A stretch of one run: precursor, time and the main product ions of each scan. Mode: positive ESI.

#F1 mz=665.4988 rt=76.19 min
62.9824 ... 3
80.9483 ... 5
90.9771 ... 12
101.9721 ... 4
130.0029 ... 24
148.0133 ... 100
158.9642 ... 10
198.9568 ... 10
216.9220 ... 5
226.9515 ... 14
500.4842 ... 4
530.6666 ... 3
540.4747 ... 63
541.4796 ... 11
548.6779 ... 9
549.6779 ... 3
558.4852 ... 87
559.4897 ... 11
562.6915 ... 3

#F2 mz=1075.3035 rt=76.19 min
80.9485 ... 5
90.9771 ... 23
158.9639 ... 15
216.9230 ... 9
218.9201 ... 2
226.9518 ... 19
262.2259 ... 1
312.8742 ... 2
352.9012 ... 2
410.8591 ... 1
536.4650 ... 2
549.5271 ... 1
572.0338 ... 1
687.4829 ... 3
812.5083 ... 2
1075.3010 ... 100

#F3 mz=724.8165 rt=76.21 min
80.9484 ... 12
82.9454 ... 6
90.9771 ... 42
158.9638 ... 32
198.9568 ... 15
216.9233 ... 14
218.9207 ... 11
226.9512 ... 30
440.7077 ... 11
454.7220 ... 56
467.7420 ... 6
468.7388 ... 100
482.7534 ... 90
483.7507 ... 16
484.7365 ... 19
502.7451 ... 15
504.7786 ... 24
505.7509 ... 19
518.7927 ... 13
519.7643 ... 15
526.7068 ... 13
541.7680 ... 11
542.7039 ... 14
544.7922 ... 19
546.6617 ... 7
548.6757 ... 17
549.8096 ... 18
555.7924 ... 6
556.7178 ... 23
560.6805 ... 6
562.6906 ... 30
576.7081 ... 39
577.6918 ... 15
578.6843 ... 17
590.7221 ... 25
592.7025 ... 20

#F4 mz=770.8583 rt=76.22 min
62.9824 ... 2
80.9484 ... 11
90.9771 ... 34
158.9641 ... 25
184.0733 ... 7
216.9232 ... 19
218.9191 ... 2
226.9517 ... 100
307.1360 ... 12
443.1292 ... 7
454.7212 ... 9
464.7429 ... 3
466.7413 ... 5
467.7443 ... 5
468.7374 ... 34
469.7390 ... 5
470.7185 ... 5
480.7633 ... 8
481.7593 ... 10
482.7543 ... 100
483.7548 ... 13
484.7429 ... 5
494.7746 ... 5
495.7734 ... 8
496.7701 ... 77
497.7732 ... 9
498.7481 ... 10
510.7851 ... 8
512.7635 ... 5
516.7588 ... 17
530.7750 ... 6
540.7928 ... 5
542.7748 ... 3
558.8114 ... 9
572.8225 ... 15
578.7950 ... 3

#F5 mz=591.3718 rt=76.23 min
79.0978 ... 1
80.9481 ... 5
90.9771 ... 14
112.9487 ... 1
125.8561 ... 1
158.9633 ... 6
216.9216 ... 4
218.9180 ... 1
226.9511 ... 4
238.8691 ... 1
317.9575 ... 1
387.0097 ... 2
429.2780 ... 1
483.6785 ... 1
545.3589 ... 4
591.3704 ... 100

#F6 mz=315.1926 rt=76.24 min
62.9824 ... 6
84.0813 ... 5
90.9772 ... 4
102.9486 ... 9
116.9640 ... 6
132.9590 ... 3
144.9947 ... 7
163.0055 ... 10
215.0897 ... 3
218.1904 ... 4
220.8837 ... 4
240.2320 ... 4
254.2118 ... 100
254.2480 ... 55
255.1569 ... 5
255.2150 ... 7
255.2505 ... 4
268.2635 ... 5
269.2669 ... 35
270.2429 ... 8
270.2701 ... 4
308.8081 ... 3

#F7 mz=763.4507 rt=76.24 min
67.0915 ... 6
67.0955 ... 2
80.9483 ... 8
82.9455 ... 2
90.9771 ... 25
120.9663 ... 13
158.9641 ... 16
164.0085 ... 15
176.9927 ... 2
198.9742 ... 100
199.9770 ... 2
216.9232 ... 8
216.9855 ... 9
218.9200 ... 15
226.9514 ... 37
299.1953 ... 6
341.3044 ... 2
435.1872 ... 12
487.2428 ... 5
488.2434 ... 2
509.2264 ... 6
621.4852 ... 10
622.4877 ... 9
763.4427 ... 26

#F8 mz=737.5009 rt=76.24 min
54.8946 ... 1
80.9486 ... 5
82.9455 ... 1
90.9771 ... 19
149.0830 ... 1
158.9644 ... 9
164.0085 ... 2
198.9580 ... 2
198.9752 ... 6
216.9238 ... 6
218.9200 ... 1
226.9518 ... 11
251.8039 ... 1
368.6861 ... 1
371.1633 ... 1
487.8245 ... 1
496.7315 ... 1
547.8277 ... 1
550.2586 ... 1
561.6996 ... 1
646.6671 ... 1
737.5027 ... 100

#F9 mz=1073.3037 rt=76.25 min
78.0383 ... 3
80.9484 ... 11
88.1007 ... 3
90.9771 ... 34
145.0678 ... 2
146.9825 ... 3
158.9640 ... 35
159.8010 ... 2
164.9313 ... 3
176.0491 ... 3
201.8771 ... 2
216.9227 ... 20
225.0448 ... 3
226.9516 ... 35
336.6876 ... 3
349.4268 ... 3
486.4011 ... 3
687.4794 ... 5
784.4941 ... 3
1018.8002 ... 3
1073.3011 ... 100

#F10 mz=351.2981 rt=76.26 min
139.0155 ... 10
272.9823 ... 6
274.9791 ... 12
290.2453 ... 100
291.2478 ... 9
292.2610 ... 4
336.2744 ... 4
340.9131 ... 3
351.2977 ... 13

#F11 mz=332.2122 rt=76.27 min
80.9485 ... 1
85.9459 ... 1
98.9846 ... 3
102.9486 ... 1
103.9561 ... 1
116.9642 ... 1
119.9512 ... 1
130.9796 ... 1
131.9874 ... 1
132.9589 ... 1
144.9584 ... 1
240.2690 ... 1
268.2637 ... 3
269.2665 ... 8
270.2698 ... 27
271.2725 ... 3
272.2212 ... 1
321.9058 ... 1
322.9017 ... 3
332.2123 ... 100

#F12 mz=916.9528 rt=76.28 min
80.9483 ... 25
82.9456 ... 9
90.9771 ... 84
136.9950 ... 4
146.9819 ... 20
158.9640 ... 46
172.0201 ... 5
198.9565 ... 8
216.9227 ... 38
218.9204 ... 7
226.9515 ... 100
305.8197 ... 10
319.8355 ... 8
337.8457 ... 19
351.8615 ... 10
364.7404 ... 6
364.8684 ... 5
381.8694 ... 36
382.8763 ... 6
395.8859 ... 99
396.8877 ... 5
409.9026 ... 62
410.9038 ... 5
413.8986 ... 6
440.7932 ... 5
454.8087 ... 7
456.7878 ... 9
498.8338 ... 19
499.8407 ... 8
512.8544 ... 9
526.8604 ... 7
627.2067 ... 6
665.5762 ... 5
850.3662 ... 6

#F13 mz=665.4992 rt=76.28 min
80.9485 ... 6
90.9771 ... 14
101.9718 ... 4
130.0030 ... 24
148.0134 ... 100
158.9639 ... 9
198.9572 ... 9
216.9225 ... 7
226.9517 ... 13
500.4808 ... 3
530.6674 ... 4
540.4749 ... 64
541.4788 ... 9
548.6768 ... 9
549.6773 ... 3
558.4857 ... 83
559.4902 ... 11
562.6877 ... 3

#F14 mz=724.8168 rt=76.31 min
80.9484 ... 18
90.9770 ... 48
158.9636 ... 26
198.9570 ... 12
216.9226 ... 18
218.9199 ... 7
226.9510 ... 33
440.7070 ... 13
454.7223 ... 52
456.7060 ... 11
467.7422 ... 6
468.7384 ... 100
469.7402 ... 7
470.7192 ... 7
482.7544 ... 92
484.7325 ... 21
490.7634 ... 12
502.7430 ... 13
504.7781 ... 26
505.7514 ... 16
518.7924 ... 15
519.7628 ... 21
526.7073 ... 7
542.7006 ... 16
544.7918 ... 18
548.6786 ... 14
549.8139 ... 7
555.7881 ... 14
556.7167 ... 21
560.6867 ... 13
562.6906 ... 34
576.7080 ... 35
578.6846 ... 7
590.7222 ... 28
591.6995 ... 7
592.6967 ... 7

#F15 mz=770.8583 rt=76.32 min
80.9484 ... 8
90.9771 ... 32
158.9640 ... 28
184.0735 ... 10
216.9226 ... 18
226.9516 ... 100
307.1347 ... 13
362.9264 ... 6
430.7373 ... 3
443.1297 ... 7
445.1460 ... 2
454.7217 ... 10
464.7480 ... 5
467.7404 ... 3
468.7372 ... 42
480.7576 ... 11
481.7579 ... 12
482.7540 ... 96
483.7539 ... 12
484.7372 ... 10
494.7740 ... 3
495.7721 ... 8
496.7696 ... 85
497.7697 ... 9
498.7477 ... 15
510.7824 ... 7
512.7587 ... 4
513.7772 ... 2
516.7601 ... 8
527.7833 ... 3
530.7731 ... 7
542.7764 ... 3
558.8040 ... 8
564.7824 ... 3
572.8218 ... 18
578.7954 ... 7

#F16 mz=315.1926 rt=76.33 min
62.9823 ... 5
80.9483 ... 4
84.0813 ... 4
102.9485 ... 8
116.9637 ... 6
119.9512 ... 3
144.9950 ... 7
163.0057 ... 8
197.9206 ... 3
220.8832 ... 3
240.2321 ... 4
254.2116 ... 100
254.2479 ... 52
255.1572 ... 4
255.2156 ... 8
255.2514 ... 4
268.2635 ... 6
269.2665 ... 35
270.2425 ... 9
270.2706 ... 4

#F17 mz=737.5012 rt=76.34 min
56.9748 ... 1
62.9824 ... 2
75.9109 ... 1
80.9485 ... 5
82.8890 ... 1
82.9456 ... 1
90.9771 ... 17
158.9639 ... 10
164.0088 ... 1
171.1776 ... 1
198.9755 ... 4
216.9227 ... 7
218.9209 ... 1
226.9515 ... 13
339.1600 ... 1
394.4341 ... 1
474.5421 ... 1
667.9266 ... 1
737.5031 ... 100

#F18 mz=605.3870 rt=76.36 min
62.9823 ... 1
80.9484 ... 5
82.9454 ... 1
90.9771 ... 7
128.9539 ... 1
158.9637 ... 3
198.9558 ... 1
206.8940 ... 3
216.9229 ... 10
226.9513 ... 4
486.4819 ... 1
605.3871 ... 100

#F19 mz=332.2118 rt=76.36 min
98.9845 ... 3
268.2632 ... 4
269.2665 ... 9
270.2696 ... 32
271.2722 ... 3
322.9019 ... 2
332.2120 ... 100

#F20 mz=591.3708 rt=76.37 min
58.0580 ... 1
80.9480 ... 6
82.9452 ... 1
85.1017 ... 1
90.9772 ... 14
158.9637 ... 6
216.9233 ... 3
226.9503 ... 5
312.1079 ... 1
387.0133 ... 1
422.9885 ... 1
429.9619 ... 1
455.2305 ... 1
545.3591 ... 5
591.3714 ... 100

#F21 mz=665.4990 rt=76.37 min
80.9484 ... 5
90.9771 ... 12
101.9718 ... 3
130.0029 ... 22
148.0134 ... 100
158.9641 ... 7
198.9566 ... 10
216.9219 ... 6
226.9514 ... 11
500.4812 ... 3
530.6633 ... 3
540.4745 ... 60
541.4798 ... 11
548.6776 ... 9
549.6769 ... 3
558.4852 ... 77
559.4888 ... 12
562.6895 ... 3

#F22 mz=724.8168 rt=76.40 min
66.9633 ... 19
80.9485 ... 19
90.9770 ... 52
158.9639 ... 28
198.9566 ... 17
216.9228 ... 19
226.9513 ... 34
440.7092 ... 16
454.7220 ... 66
456.7039 ... 17
466.7424 ... 11
467.7415 ... 12
468.7379 ... 98
482.7538 ... 100
484.7375 ... 19
490.7640 ... 12
502.7413 ... 19
504.7779 ... 31
505.7429 ... 19
512.7604 ... 7
518.7904 ... 13
519.7632 ... 23
535.7958 ... 11
541.7708 ... 13
542.7031 ... 18
544.7919 ... 13
548.6753 ... 21
549.8094 ... 15
556.7175 ... 24
560.6762 ... 12
562.6904 ... 28
574.7065 ... 12
576.7081 ... 41
578.6869 ... 6
590.7216 ... 22
592.6939 ... 9

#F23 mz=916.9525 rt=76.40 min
80.9484 ... 25
86.0969 ... 8
90.9770 ... 78
146.9818 ... 22
158.9638 ... 44
198.9566 ... 8
198.9741 ... 7
216.9221 ... 36
218.9203 ... 6
226.9514 ... 100
236.9022 ... 7
319.8326 ... 11
337.8446 ... 11
345.2403 ... 9
351.8598 ... 8
363.8610 ... 7
364.7426 ... 7
364.8640 ... 8
381.8715 ... 39
383.1831 ... 7
395.8867 ... 92
409.9009 ... 66
440.7910 ... 10
454.8065 ... 9
456.7921 ... 6
468.8232 ... 11
470.8040 ... 12
484.8185 ... 11
498.8361 ... 10
512.8531 ... 17
626.2037 ... 6
638.4849 ... 7
675.4726 ... 5
789.5764 ... 7
853.1516 ... 5
913.1579 ... 7

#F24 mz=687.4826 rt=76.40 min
62.9825 ... 2
80.9483 ... 9
82.9454 ... 2
90.9771 ... 25
104.0765 ... 1
109.0541 ... 1
151.9850 ... 3
158.9536 ... 1
158.9636 ... 10
169.9953 ... 18
192.9443 ... 1
198.9583 ... 2
216.9240 ... 8
218.9212 ... 7
226.9514 ... 15
358.3080 ... 1
369.4312 ... 1
411.1255 ... 1
469.4487 ... 1
497.6978 ... 1
581.3307 ... 1
687.4810 ... 100

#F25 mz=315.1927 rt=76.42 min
62.9825 ... 7
70.0658 ... 3
84.0815 ... 5
90.9773 ... 3
102.9483 ... 8
116.9642 ... 5
132.9588 ... 3
144.9584 ... 3
144.9949 ... 6
163.0054 ... 10
197.9200 ... 3
218.1900 ... 3
220.8840 ... 3
240.2328 ... 3
254.2120 ... 100
254.2482 ... 55
255.1573 ... 7
255.2148 ... 8
255.2512 ... 4
268.2641 ... 5
269.2664 ... 35
270.2430 ... 9
270.2708 ... 5

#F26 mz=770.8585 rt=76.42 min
67.0050 ... 3
67.0088 ... 5
80.9485 ... 9
90.9771 ... 26
158.9641 ... 24
184.0737 ... 7
216.9229 ... 15
226.9517 ... 81
307.1334 ... 11
443.1287 ... 6
454.7248 ... 8
464.7382 ... 4
466.7412 ... 2
467.7437 ... 4
468.7389 ... 40
469.7392 ... 4
470.7186 ... 5
480.7572 ... 7
481.7574 ... 11
482.7544 ... 100
483.7544 ... 11
484.7336 ... 5
494.7701 ... 7
495.7716 ... 8
496.7698 ... 81
497.7690 ... 8
498.7488 ... 11
510.7827 ... 6
516.7614 ... 12
528.7585 ... 4
530.7757 ... 5
540.7961 ... 2
558.8080 ... 10
564.7781 ... 4
572.8221 ... 19
578.7959 ... 6

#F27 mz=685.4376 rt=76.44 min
66.9345 ... 1
80.9486 ... 12
82.9455 ... 7
90.9770 ... 28
120.9413 ... 1
158.9643 ... 19
164.0071 ... 1
208.8914 ... 6
216.9229 ... 28
218.9201 ... 23
226.9515 ... 31
389.2204 ... 2
470.6658 ... 1
591.5980 ... 2
685.4359 ... 100

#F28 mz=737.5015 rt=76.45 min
80.9485 ... 5
82.9456 ... 1
90.9770 ... 17
158.9641 ... 7
174.0202 ... 1
193.9094 ... 1
198.9752 ... 4
216.9229 ... 5
226.9510 ... 10
269.9782 ... 1
459.7372 ... 1
574.7144 ... 1
737.5026 ... 100

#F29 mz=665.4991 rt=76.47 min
80.9486 ... 5
90.9771 ... 13
130.0029 ... 22
148.0134 ... 100
158.9640 ... 8
198.9568 ... 11
216.9236 ... 5
226.9513 ... 11
500.4847 ... 2
530.6652 ... 2
540.4752 ... 63
541.4763 ... 9
548.6776 ... 6
549.6744 ... 3
558.4854 ... 78
559.4898 ... 12
562.6898 ... 3

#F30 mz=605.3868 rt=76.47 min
76.9545 ... 1
80.9484 ... 8
90.9771 ... 6
128.9534 ... 1
158.9647 ... 4
206.8937 ... 3
216.9224 ... 11
218.9185 ... 1
226.9513 ... 4
264.8515 ... 1
275.2944 ... 1
360.8291 ... 1
429.1724 ... 1
452.0677 ... 1
605.3868 ... 100

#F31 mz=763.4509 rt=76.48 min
80.9485 ... 7
82.9454 ... 4
90.9771 ... 24
120.9662 ... 12
158.9640 ... 14
164.0086 ... 13
176.9928 ... 5
198.9743 ... 100
199.9781 ... 4
216.9224 ... 8
216.9843 ... 7
218.9197 ... 14
226.9514 ... 33
299.1962 ... 5
341.3044 ... 2
435.1890 ... 13
487.2446 ... 8
509.2246 ... 5
621.4823 ... 9
622.4877 ... 6
763.4430 ... 25

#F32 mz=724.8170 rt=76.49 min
80.9483 ... 16
90.9772 ... 40
158.9642 ... 17
198.9570 ... 10
216.9229 ... 15
218.9198 ... 7
226.9509 ... 33
440.7056 ... 6
454.7211 ... 46
456.7020 ... 14
467.7424 ... 5
468.7383 ... 100
481.7568 ... 6
482.7540 ... 88
483.7509 ... 6
484.7334 ... 14
490.7635 ... 12
502.7430 ... 12
504.7800 ... 34
505.7550 ... 14
519.7642 ... 17
526.7032 ... 15
541.7737 ... 11
542.7035 ... 11
544.7936 ... 20
548.6744 ... 15
549.8082 ... 17
555.7895 ... 11
556.7168 ... 23
560.6766 ... 12
562.6917 ... 29
574.7170 ... 6
576.7080 ... 27
578.6849 ... 6
590.7294 ... 19
592.7011 ... 10

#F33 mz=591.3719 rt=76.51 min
50.0585 ... 1
53.0807 ... 1
62.9824 ... 1
80.9484 ... 7
82.9454 ... 1
90.9771 ... 16
116.0324 ... 1
127.8325 ... 1
158.9640 ... 8
162.8674 ... 1
216.9228 ... 8
226.9511 ... 8
387.0100 ... 2
481.9052 ... 1
496.6970 ... 1
545.3609 ... 6
591.3721 ... 100

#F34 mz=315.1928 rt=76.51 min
62.9824 ... 6
84.0813 ... 5
90.9772 ... 4
102.9487 ... 8
116.9636 ... 6
144.9589 ... 3
144.9949 ... 9
163.0058 ... 7
197.9198 ... 5
215.0896 ... 3
240.2330 ... 4
254.2120 ... 100
254.2482 ... 48
255.1564 ... 6
255.2147 ... 10
255.2513 ... 5
268.2643 ... 4
269.2668 ... 32
270.2430 ... 7
270.2702 ... 5

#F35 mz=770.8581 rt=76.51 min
67.0083 ... 9
80.9484 ... 7
90.9770 ... 29
158.9640 ... 22
184.0732 ... 5
216.9225 ... 12
226.9516 ... 84
307.1349 ... 9
362.9259 ... 2
443.1277 ... 5
454.7192 ... 10
464.7439 ... 2
467.7403 ... 3
468.7384 ... 38
480.7575 ... 9
481.7585 ... 12
482.7537 ... 100
483.7542 ... 12
484.7420 ... 3
494.7739 ... 6
495.7733 ... 9
496.7699 ... 77
497.7693 ... 8
498.7509 ... 11
502.7411 ... 6
510.7868 ... 9
516.7584 ... 11
527.7863 ... 5
528.7639 ... 3
530.7726 ... 6
540.7979 ... 5
558.8040 ... 9
564.7798 ... 5
572.8214 ... 17
578.7933 ... 5
603.8368 ... 5

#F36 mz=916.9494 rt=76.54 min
80.9484 ... 20
82.9454 ... 7
90.9771 ... 90
146.9818 ... 17
158.9641 ... 47
167.9795 ... 7
198.9573 ... 7
198.9747 ... 8
216.9231 ... 41
226.9514 ... 100
319.8328 ... 9
333.8465 ... 6
337.8448 ... 21
342.8712 ... 5
351.8608 ... 8
363.8588 ... 7
364.8667 ... 10
367.8539 ... 7
378.7579 ... 7
381.8687 ... 40
395.8857 ... 75
396.7666 ... 6
409.9015 ... 70
413.8956 ... 6
420.8892 ... 6
427.9127 ... 10
440.7918 ... 18
454.8077 ... 9
456.7869 ... 6
468.8228 ... 5
498.8349 ... 24
512.8511 ... 10
513.8602 ... 6
637.4817 ... 5
775.7511 ... 6
909.6057 ... 5

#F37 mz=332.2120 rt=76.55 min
98.9845 ... 3
268.2631 ... 3
269.2666 ... 10
270.2697 ... 32
271.2725 ... 3
322.9026 ... 3
332.2121 ... 100

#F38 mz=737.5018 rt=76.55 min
62.9825 ... 2
80.9485 ... 6
82.9378 ... 1
82.9455 ... 1
86.0971 ... 1
90.9771 ... 17
158.9640 ... 10
198.9580 ... 1
198.9756 ... 5
216.9232 ... 6
218.9200 ... 1
226.9515 ... 10
232.9079 ... 1
494.7374 ... 1
506.1284 ... 1
533.5876 ... 1
737.5022 ... 100

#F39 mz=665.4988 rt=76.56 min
62.9825 ... 3
80.9484 ... 4
90.9771 ... 15
101.9721 ... 3
130.0030 ... 21
148.0134 ... 100
158.9641 ... 9
198.9566 ... 9
216.9228 ... 6
226.9515 ... 12
530.6600 ... 2
540.4752 ... 58
541.4778 ... 9
548.6747 ... 9
558.4857 ... 85
559.4885 ... 12
562.6889 ... 4

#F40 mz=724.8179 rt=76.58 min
80.9483 ... 12
90.9771 ... 45
158.9640 ... 22
198.9566 ... 11
198.9738 ... 6
216.9227 ... 20
226.9520 ... 34
440.7083 ... 12
450.7306 ... 6
454.7230 ... 69
456.7032 ... 12
467.7422 ... 6
468.7385 ... 100
469.7411 ... 11
482.7541 ... 93
483.7530 ... 13
484.7364 ... 16
490.7631 ... 12
502.7422 ... 15
504.7797 ... 35
505.7541 ... 14
518.7878 ... 16
519.7635 ... 18
528.6877 ... 6
542.7021 ... 14
544.7897 ... 20
548.6735 ... 14
549.8098 ... 17
556.7144 ... 27
560.6964 ... 12
562.6932 ... 32
574.6902 ... 11
576.7102 ... 35
578.6864 ... 11
590.7227 ... 26
592.7025 ... 7

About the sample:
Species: Vulcanidas insolatus
Instrument: Q Exactive
Preparation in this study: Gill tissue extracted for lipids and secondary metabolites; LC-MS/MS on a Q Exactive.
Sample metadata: material: gill tissue
Dataset: Bathymodiolus comp
Keywords: metabolomics
